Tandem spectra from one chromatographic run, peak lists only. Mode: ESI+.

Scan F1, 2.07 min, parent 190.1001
      m/z abundance
  116.056        14
  118.083        12
  125.979        12
  144.101       100
  166.963         5
  170.963        11
  172.092        25

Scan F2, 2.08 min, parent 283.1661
      m/z abundance
   89.058        41
  126.936        10
  133.087       100
  133.129        18
  134.089        38
  139.039        32
  152.100        38
  177.107        32
  209.076        53
  221.139        45
  235.060        47
  239.020        39
  248.937        68
  251.145        58
  255.064        79
  263.233        50

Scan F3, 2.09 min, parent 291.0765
      m/z abundance
   95.048         5
  119.083         5
  123.045        44
  124.067         6
  139.038       100
  140.040         8
  147.042        15
  161.058        13
  165.054        46
  166.066         5
  169.035         5
  171.040         4
  181.049         6
  184.071         5
  189.053        11
  207.069         9
  249.072        12
  282.084         4

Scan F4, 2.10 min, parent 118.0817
      m/z abundance
  100.997        14
  118.083       100

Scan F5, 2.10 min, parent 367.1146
      m/z abundance
  134.958        10
  136.078        10
  155.084         8
  201.087         8
  207.056         8
  213.016         5
  218.096        10
  221.005         5
  223.115         8
  233.050        10
  235.005         6
  237.121         5
  277.090        27
  281.032         9
  321.122       100
  321.161        14
  329.896         7
  365.234         8

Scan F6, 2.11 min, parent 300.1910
      m/z abundance
   89.069         3
   94.039         4
  116.068         3
  133.084        12
  137.055         5
  151.099         4
  156.078         5
  158.050         4
  158.996         4
  177.112         7
  229.210         4
  238.911         6
  241.927         5
  273.077         3
  283.173       100
  283.225         3
  283.992         4
  284.176        11

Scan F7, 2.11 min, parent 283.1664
      m/z abundance
   89.049        16
   89.061        26
  116.987        14
  133.084       100
  158.992        12
  160.178         3
  161.827         6
  171.089        12
  177.111        50
  195.120        18
  200.110         8
  217.036        10
  227.877         8
  239.148        12
  245.071        13
  249.129        13
  251.079        32
  281.135        17

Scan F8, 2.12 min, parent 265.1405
      m/z abundance
  105.058        48
  109.065        47
  117.074        61
  120.080        86
  121.081        38
  133.900         8
  135.091        26
  145.099        35
  166.088       100
  166.131        57
  187.104        30
  193.083        12
  200.923        19
  218.140        34
  219.051        22
  223.932        46
  227.098         8
  249.003        26

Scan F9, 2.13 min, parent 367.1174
      m/z abundance
  117.090         9
  189.042        24
  201.131        12
  207.056        22
  210.083         8
  251.084        14
  259.081        15
  262.865         7
  274.052        12
  277.093        22
  290.136        10
  290.896         9
  295.107         7
  321.124       100
  322.128        14
  335.201        14
  344.293         7
  364.201        10

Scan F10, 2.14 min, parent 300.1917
      m/z abundance
   89.057         2
  107.069         3
  131.069         3
  133.086        21
  134.092         2
  137.061         2
  161.062         2
  177.110        15
  180.070         2
  194.916         2
  195.116         2
  239.152         2
  240.161         2
  270.922         2
  281.903         2
  282.024         3
  283.175       100
  284.179        23

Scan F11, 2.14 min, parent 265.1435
      m/z abundance
  104.057        48
  112.088        49
  116.069        38
  166.089       100
  206.898        27
  207.098        40
  210.175        33
  215.136        35
  220.170         7
  222.019        27
  248.967        29
  249.138        55
  259.177         7

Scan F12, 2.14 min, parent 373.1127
      m/z abundance
  116.031        80
  145.012        56
  162.018        65
  175.095        87
  235.053        59
  283.102        87
  305.158        81
  318.885        67
  325.064        58
  325.116        56
  330.886        58
  339.909       100
  341.878        78
  341.996        59
  354.068        60
  357.216        88
  358.071        86
  366.139        68

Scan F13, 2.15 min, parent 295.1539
      m/z abundance
   86.097        16
  103.036        10
  129.074        18
  135.999         9
  136.074       100
  137.079        10
  143.115        17
  175.091         7
  180.955        15
  207.105        17
  212.051        19
  233.041        11
  235.043        14
  258.927        14
  269.910        15
  277.208        11
  279.174        12
  293.186        12

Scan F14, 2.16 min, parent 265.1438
      m/z abundance
  116.069         6
  117.075        14
  120.078        21
  148.894         9
  166.085       100
  194.904        14
  205.086        12
  207.099        17
  218.089        14
  237.031         3
  246.915        20
  251.786        16
  263.142        37

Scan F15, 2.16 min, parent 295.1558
      m/z abundance
  101.059         8
  121.066         7
  132.106        23
  133.090        11
  136.075       100
  137.012         8
  137.060         7
  137.077         6
  143.072        13
  189.160         8
  214.913         7
  230.934         7
  235.130         7
  246.173        10
  262.931        12
  266.947         6
  275.916         7
  291.678         8

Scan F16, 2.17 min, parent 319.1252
      m/z abundance
  129.100        10
  159.113         7
  187.037        15
  201.015         5
  201.112       100
  202.112         9
  212.909        17
  214.924         6
  264.913         6
  265.250         7
  271.129         8
  284.124        16
  285.048         7
  299.125         8
  304.095        12
  309.383        11
  317.213        29
  317.259         7

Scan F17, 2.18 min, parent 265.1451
      m/z abundance
  116.068        24
  120.077        56
  159.001        27
  166.087       100
  177.089        18
  191.073        25
  193.004        34
  193.068        30
  219.155        29
  223.027         7
  227.849        11
  228.983        10
  263.127        23

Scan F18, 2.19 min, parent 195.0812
      m/z abundance
  138.067       100
  140.964        19
  158.963        21
  158.979        18
  176.978        92
  177.107        18

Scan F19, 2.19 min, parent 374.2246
      m/z abundance
   89.058         9
  101.058         6
  145.082         8
  151.102         7
  198.063        10
  198.173         9
  199.178         7
  227.106         5
  234.859         9
  235.120         6
  271.050         7
  296.081         7
  316.950         7
  331.034         8
  336.864         6
  357.168         6
  357.211       100
  358.215        11

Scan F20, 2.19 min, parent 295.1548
      m/z abundance
  109.063        74
  119.083        54
  136.074       100
  160.084        56
  161.092        41
  166.022        14
  212.913        44
  218.886        14
  224.055        35
  225.031        56
  227.142        50
  229.888        41
  243.025        69
  249.162        69
  276.939        57

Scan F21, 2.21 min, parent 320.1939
      m/z abundance
   93.074         7
  120.077         6
  151.096         5
  183.099         8
  201.112       100
  202.118        16
  203.137         3
  222.081         7
  239.108         7
  240.031         7
  240.107         7
  246.090         5
  252.171         3
  265.916         8
  299.884         5
  300.925         6
  303.146         6
  304.080         5

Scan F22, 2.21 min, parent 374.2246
      m/z abundance
  103.058         8
  130.044         6
  130.062         7
  130.083         5
  133.086        10
  134.041         8
  145.087         5
  163.096         5
  183.148         6
  195.124         9
  259.852         4
  283.084         6
  295.171         6
  356.174         6
  357.080         6
  357.212       100
  358.214        38
  359.221         6

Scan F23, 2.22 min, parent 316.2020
      m/z abundance
  102.088        70
  103.092        40
  149.058       100
  159.114        69
  171.190        33
  194.057        53
  197.078        31
  207.177        11
  209.079        40
  251.211        10
  252.002        11
  255.123        96
  256.116        34
  263.131        42
  265.975        40
  275.917        23
  281.102        39

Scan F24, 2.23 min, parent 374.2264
      m/z abundance
  101.059         9
  133.086         7
  177.110         7
  178.119         4
  190.024         6
  195.122         9
  217.158         4
  291.072         4
  295.188         5
  301.147         5
  329.190         4
  347.237         4
  349.122         5
  356.213         8
  357.210       100
  358.212        17
  359.219         5
  372.141        11

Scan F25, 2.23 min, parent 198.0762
      m/z abundance
   89.049        50
  141.045        69
  142.943        46
  146.014        37
  154.058       100
  167.067        64
  174.785         9
  175.129        13
  175.195        18
  176.064        52
  181.047        46
  181.088        38
  189.045        40
  194.982        42

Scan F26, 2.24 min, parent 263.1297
      m/z abundance
  116.069       100
  120.081        74
  162.055        24
  162.127         6
  170.959        17
  188.975        17
  206.982        19
  211.924        29
  244.155        11
  244.185        17
  245.090         6
  261.113        29

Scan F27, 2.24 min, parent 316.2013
      m/z abundance
  102.090       100
  124.033        32
  167.073        31
  185.074        20
  187.105        20
  194.055        32
  202.087        18
  209.087        20
  211.095        36
  227.093        47
  243.134        14
  255.114        27
  258.884        14
  261.872        32
  263.089        19
  281.094        24
  296.938        38
  299.094        21

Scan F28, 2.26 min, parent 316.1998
      m/z abundance
  102.095        37
  115.038        81
  116.067        53
  159.102        40
  159.118        40
  178.060        41
  182.055        40
  187.103        55
  197.083        75
  198.080        41
  203.074        42
  209.055        45
  209.085        61
  223.057        37
  227.093       100
  246.972        42
  250.077        41
  294.915        52

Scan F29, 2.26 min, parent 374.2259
      m/z abundance
  171.109        16
  177.118        18
  185.853        15
  185.866        14
  202.072        20
  214.153        16
  215.136        21
  220.061        16
  225.008        20
  227.124        21
  279.069        27
  299.078        15
  306.006        15
  317.233        20
  320.867        16
  357.158        24
  357.213       100
  358.209        14

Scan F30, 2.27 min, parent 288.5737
      m/z abundance
   86.095        64
  129.100       100
  143.117        81
  157.056        15
  167.972         9
  171.116        34
  179.039        48
  185.080        85
  186.081        48
  202.117        61
  203.125        12
  242.085        43
  247.129        20
  267.054        60
  268.917        40
  270.186        30
  272.123        32
  277.075        62

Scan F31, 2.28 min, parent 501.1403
      m/z abundance
  148.062        47
  185.073        66
  251.002        48
  305.193        75
  317.081        54
  318.838        40
  320.131        70
  412.953        61
  419.844        57
  439.843       100
  443.115        41
  462.866        45
  464.478        62
  471.897        59
  477.791        78
  479.190        52
  480.693        49
  498.935        72

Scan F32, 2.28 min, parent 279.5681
      m/z abundance
   97.031        25
  155.035        31
  169.050        23
  173.900        26
  178.133        20
  185.076        33
  193.038        26
  203.039        20
  213.009        22
  221.086        21
  221.899        32
  231.008        19
  232.058        27
  232.931        20
  237.970        28
  251.942        18
  259.060        61
  268.073       100

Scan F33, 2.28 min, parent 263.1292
      m/z abundance
  116.070       100
  120.081        72
  121.083        13
  183.160        19
  201.017        13
  216.059        19
  216.108        12
  243.941        11

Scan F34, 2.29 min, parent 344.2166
      m/z abundance
   86.097         4
   89.059        16
  133.085        16
  177.078         4
  177.114         5
  187.111         6
  195.120         3
  211.139         3
  214.115         7
  221.135         4
  283.170         4
  303.184         4
  309.969         4
  327.168         4
  327.203       100
  327.242         7
  328.204        12
  329.143         3

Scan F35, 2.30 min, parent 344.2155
      m/z abundance
   89.059         8
  133.085        19
  166.083         4
  177.111        15
  185.080         2
  186.125         3
  187.105         4
  210.113         2
  212.096         2
  213.096         3
  214.118         9
  215.120         3
  221.138         2
  239.149         2
  246.143        13
  283.168         3
  327.202       100
  328.205        18

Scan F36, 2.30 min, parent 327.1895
      m/z abundance
   89.060        15
   90.064        15
  133.085       100
  177.003         9
  177.114        37
  195.115         7
  215.151         8
  223.056        10
  225.096         8
  226.005         7
  239.145        12
  242.990        10
  243.111         9
  264.889         8
  265.163         7
  268.071         8
  277.084        10
  325.279         7

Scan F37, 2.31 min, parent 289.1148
      m/z abundance
  150.054        20
  157.098        17
  171.060        16
  187.070        16
  195.070        17
  202.050        23
  210.911        25
  211.049        26
  231.122        51
  233.118        17
  243.175        32
  247.078        14
  248.945        36
  255.014        17
  268.071       100
  271.982        25
  273.165        14
  277.071        49

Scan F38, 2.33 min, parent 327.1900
      m/z abundance
   89.059        50
  133.084       100
  162.086        11
  171.077        11
  177.110        99
  178.116        12
  184.150        11
  203.959        14
  211.141        10
  221.137        29
  239.151        35
  258.939        10
  280.158        10
  283.171        30
  305.696        11
  306.902        12
  311.073        11
  312.684        19

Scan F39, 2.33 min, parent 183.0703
      m/z abundance
   97.969        17
  100.932         8
  112.954        24
  126.045        18
  141.957        18
  142.985        20
  146.039        33
  148.056        38
  159.968        18
  160.010        16
  161.063       100
  177.981        17

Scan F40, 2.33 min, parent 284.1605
      m/z abundance
   86.095        26
  102.050        25
  103.072        52
  104.077        16
  112.082        19
  147.102        74
  155.079        16
  159.113        30
  212.152        32
  233.064        21
  235.122        20
  239.149        26
  245.890        28
  247.125        28
  263.138        22
  267.142       100
  269.921        25
  276.192        17

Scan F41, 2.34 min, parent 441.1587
      m/z abundance
  195.094        64
  210.062        41
  240.142        68
  243.080        50
  267.071        33
  273.068        39
  298.883       100
  303.084        71
  304.087        47
  319.880        64
  325.229        58
  330.232        40
  398.212        62
  401.306        68
  405.205        56
  425.187        47
  438.681        44
  439.206        66

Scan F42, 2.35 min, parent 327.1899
      m/z abundance
   86.093        52
   89.058        67
   99.043        34
  120.080        49
  133.085       100
  133.119        38
  164.989        33
  177.093        27
  177.112        60
  183.146        25
  209.920        36
  211.151        44
  230.133        18
  286.056        27
  295.160        32
  310.170        34
  315.383        34
  325.264        37

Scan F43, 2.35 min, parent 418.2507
      m/z abundance
   89.060         4
  101.061         8
  133.087        11
  134.035         3
  189.125         4
  195.116         4
  207.120         4
  221.126         3
  229.076         4
  251.146         5
  251.176         3
  324.124         4
  357.214         5
  401.239       100
  401.314         4
  402.243        36
  403.242         7
  412.954         3

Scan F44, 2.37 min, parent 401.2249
      m/z abundance
   89.060        58
  101.058        34
  133.087       100
  145.087        64
  177.111        57
  189.111        43
  195.121        36
  207.121        34
  264.856        30
  270.197        27
  295.170        55
  314.342        40
  316.927        26
  320.178        30
  342.127        28
  345.928        27
  357.983        26
  392.143        28

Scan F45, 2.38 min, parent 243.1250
      m/z abundance
   84.039        14
   86.094        41
  132.101        51
  133.105        16
  137.128        11
  183.095        14
  185.123        10
  186.894        12
  196.960        16
  197.127       100
  198.132        14
  199.180        13
  214.008        15
  219.024         9
  222.099        13
  225.129        12
  228.046        10
  240.932        10

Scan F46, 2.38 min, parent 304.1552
      m/z abundance
   97.026        24
  143.108        20
  173.079        22
  179.091        18
  188.065        33
  188.101        36
  201.091        19
  205.094        74
  220.098        44
  221.061        26
  225.895        28
  245.107        32
  263.054        28
  263.208        20
  270.082        16
  285.277        22
  287.014        20
  287.138       100

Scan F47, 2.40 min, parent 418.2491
      m/z abundance
  112.037         8
  130.060         9
  133.093         9
  151.097        17
  169.990         8
  177.113        11
  189.125         8
  201.043         8
  233.141         8
  265.110         8
  282.141         8
  334.687         9
  354.151        12
  359.177         9
  401.236       100
  402.200         8
  402.240        33
  411.750        10

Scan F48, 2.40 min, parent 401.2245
      m/z abundance
   89.058        59
  133.085       100
  135.094        53
  145.090        58
  163.091        51
  168.061        49
  171.096        53
  177.104        90
  196.115        50
  203.133        71
  215.127        63
  235.075        57
  261.068        70
  271.163        61
  294.152        51
  310.066        59
  370.379        59
  389.653        66

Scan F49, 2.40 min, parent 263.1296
      m/z abundance
   99.061        15
  116.069       100
  120.080        86
  130.948        18
  186.131        13
  188.084        18
  221.114        25
  255.016        25

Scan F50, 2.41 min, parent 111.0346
      m/z abundance
   88.024       100
   97.028        17
   99.012        80
  111.038        29

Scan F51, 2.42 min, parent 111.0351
      m/z abundance
   87.003       100
   88.022        72
   96.005        19
   97.024        76
   99.010        15

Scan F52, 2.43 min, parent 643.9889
      m/z abundance
  123.116        72
  229.118        74
  365.060        55
  404.788        61
  427.151        67
  448.697        79
  452.325        77
  462.829        85
  472.274        52
  483.444        66
  488.820        52
  506.375        66
  540.776       100
  547.521        89
  562.761        52
  615.090        83
  634.874        78
  642.400        62

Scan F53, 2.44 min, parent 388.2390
      m/z abundance
   89.058         3
  113.073         3
  133.086        18
  177.111        10
  207.136         6
  208.142         6
  221.131         2
  222.143         2
  283.168         2
  293.139         2
  293.887         2
  314.839         2
  327.198         4
  328.937         2
  342.236         2
  371.227       100
  371.279         2
  372.229         9

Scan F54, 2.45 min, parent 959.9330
      m/z abundance
  388.987        50
  409.190        76
  423.474        96
  497.961        34
  504.144        71
  566.113        77
  580.984        54
  611.349        61
  669.100        40
  687.366        56
  714.833        36
  730.964        59
  768.143        50
  783.628        73
  827.888       100
  902.005        48
  917.447        46
  940.984        77

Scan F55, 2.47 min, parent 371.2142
      m/z abundance
   89.058        50
  107.067        10
  133.086       100
  134.083         6
  141.016         5
  153.055         5
  175.093         6
  177.114        70
  177.199         4
  178.116        21
  195.132         7
  205.015         5
  221.136        27
  239.145         6
  283.175        17
  283.224         5
  327.203        22
  340.067         6

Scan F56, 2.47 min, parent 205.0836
      m/z abundance
   95.973        23
  124.973        35
  134.098        27
  139.054        51
  140.058        33
  146.956        18
  161.065        91
  166.083        19
  168.953        27
  183.076       100
  184.068        44
  185.971        29
  186.980        33
  189.044        20
  190.040        24
  196.085        32

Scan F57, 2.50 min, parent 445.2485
      m/z abundance
  101.061        15
  133.085       100
  177.112        32
  189.115        16
  195.119        37
  195.150        15
  215.086        14
  221.131        14
  267.059        14
  283.235        17
  295.181        18
  334.086        20
  361.387        13
  415.031        15
  423.954        19
  428.844        17
  437.832        17
  443.231        14

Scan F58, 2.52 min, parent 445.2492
      m/z abundance
  171.071        20
  189.110        21
  195.129        19
  198.127        18
  200.146        17
  202.134        16
  218.120        22
  221.132        18
  235.104        21
  265.143       100
  266.143        32
  275.099        19
  284.187        21
  289.162        16
  371.190        17
  382.949        16
  401.238        17
  425.005        17

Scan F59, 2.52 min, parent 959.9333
      m/z abundance
  283.075        43
  343.075        58
  399.143        53
  527.064        67
  547.154        50
  571.261       100
  621.970        67
  634.994        54
  665.266        41
  676.587        44
  677.990        59
  703.660        67
  778.326        72
  809.634        64
  859.086        58
  869.987        59
  921.258        55
  958.002        68

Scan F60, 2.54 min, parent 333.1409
      m/z abundance
  149.061        62
  173.131        45
  201.125        36
  202.105        30
  218.156        32
  233.060        25
  236.127        20
  252.004        22
  253.013        28
  257.160        47
  269.034        32
  296.133        29
  305.133        30
  312.927        20
  313.109        29
  320.089        45
  331.207       100
  331.236        61

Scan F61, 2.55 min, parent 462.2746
      m/z abundance
  120.083        19
  134.086        34
  136.092        19
  212.917        17
  217.129        22
  239.115        14
  245.120        27
  247.135        32
  308.910        18
  311.037        18
  316.849        17
  343.143        30
  345.217        17
  363.174        21
  443.234        21
  445.260       100
  445.336        15
  446.260        23

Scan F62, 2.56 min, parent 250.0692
      m/z abundance
  107.047        62
  115.043        26
  133.053        24
  177.005        22
  182.999        37
  184.054        55
  184.132        25
  193.062       100
  199.025        20
  201.007        53
  203.055        22
  209.014        21
  219.017        23
  221.052        23
  232.922        20
  233.047        22
  237.026        54
  241.076        23

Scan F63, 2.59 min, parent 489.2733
      m/z abundance
   89.059        81
  101.057        61
  133.085       100
  145.089        54
  177.111        57
  187.082        25
  189.111        44
  196.127        37
  215.134        30
  221.140        36
  233.131        33
  329.119        27
  346.844        24
  427.253        25
  447.730        29
  454.711        27
  474.934        25
  487.226        24

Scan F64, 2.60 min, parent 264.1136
      m/z abundance
   89.067        13
  139.053        16
  156.053        21
  171.053        16
  176.068         7
  203.069        19
  203.100         9
  210.088        32
  215.004        17
  219.052        11
  220.062        13
  220.096        34
  228.066        16
  233.075        20
  235.081        12
  242.110       100
  245.120        11
  249.113         9

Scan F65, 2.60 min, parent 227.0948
      m/z abundance
   89.055        35
  111.080        49
  133.096        45
  139.051        38
  149.135        25
  167.046        55
  174.070        32
  181.034        24
  183.081        90
  184.083        43
  186.938        25
  189.039        38
  205.090       100
  207.884        13

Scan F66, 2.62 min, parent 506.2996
      m/z abundance
  133.086         6
  147.079         5
  158.115         4
  177.112         7
  233.142         4
  239.148        10
  254.976         6
  255.066         4
  255.101         6
  288.197         4
  327.077         6
  338.065         6
  368.884         9
  410.832         5
  477.908         5
  489.293       100
  490.296        35
  491.299         6

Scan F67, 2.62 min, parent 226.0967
      m/z abundance
  109.086        70
  113.024       100
  116.980        94
  123.076        70
  145.013        81
  177.049        47
  221.069        68

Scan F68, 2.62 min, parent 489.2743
      m/z abundance
  127.073        51
  133.084       100
  133.121        51
  143.125        54
  177.114        68
  189.112        60
  199.147        55
  239.168        57
  251.135        46
  318.932        61
  335.681        58
  339.167        44
  355.366        47
  385.357        55
  400.155        47
  444.827        86
  452.989        52
  487.151        46

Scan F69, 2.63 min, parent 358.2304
      m/z abundance
   89.065         6
  103.074        14
  133.087        13
  147.100         9
  165.113         3
  166.085         3
  175.094         3
  177.112         7
  221.132         3
  229.116         3
  279.180         3
  280.928         3
  296.191         3
  312.942         3
  323.912         4
  335.863         5
  341.218       100
  342.218        17

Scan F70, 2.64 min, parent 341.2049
      m/z abundance
   89.077         8
  103.075       100
  133.082        26
  133.104         5
  147.102         5
  177.115        18
  191.126        10
  197.167        11
  235.159         9
  241.116         3
  246.011         7
  254.039         9
  276.861        12
  283.927         7
  296.871        10
  298.187         5
  328.100         6
  339.280        11

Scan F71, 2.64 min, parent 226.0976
      m/z abundance
  147.119        57
  175.003       100
  191.152        51
  202.977        89
  209.079        67

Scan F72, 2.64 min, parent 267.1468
      m/z abundance
   83.018        81
   99.081        65
  101.058        63
  167.071        75
  170.057        63
  213.112        64
  220.046        77
  225.067       100
  231.121        58
  232.136        59
  246.018        86
  247.099        44
  248.047        78
  249.163        58
  250.127        53
  250.942        66
  252.977        66
  257.027        69

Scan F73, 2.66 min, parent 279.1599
      m/z abundance
   86.096        36
  120.080       100
  120.132         4
  121.082        11
  132.102         8
  166.083        15
  202.101         4
  203.009         5
  203.026         5
  224.889         5
  225.001         5
  233.163        10
  234.159         6
  237.074         6
  249.080         4
  250.051         4
  264.089         4
  269.910         5

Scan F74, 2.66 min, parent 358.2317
      m/z abundance
  103.074        21
  133.086        25
  183.111        11
  201.127        19
  229.113        23
  229.138        13
  244.897         9
  253.910        13
  284.851         9
  288.892        10
  325.179         9
  331.143        10
  341.217       100
  341.262        12
  342.105         8
  342.227        10
  343.149        10
  358.237        32

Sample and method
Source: Homo sapiens
Mass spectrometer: maXis
Method: C18 reverse phase, ESI positive, maXis
Extract: ethanol-water 1:1
Clinical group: healthy
Material: facial skin swab
Study: Shiseido skin samples
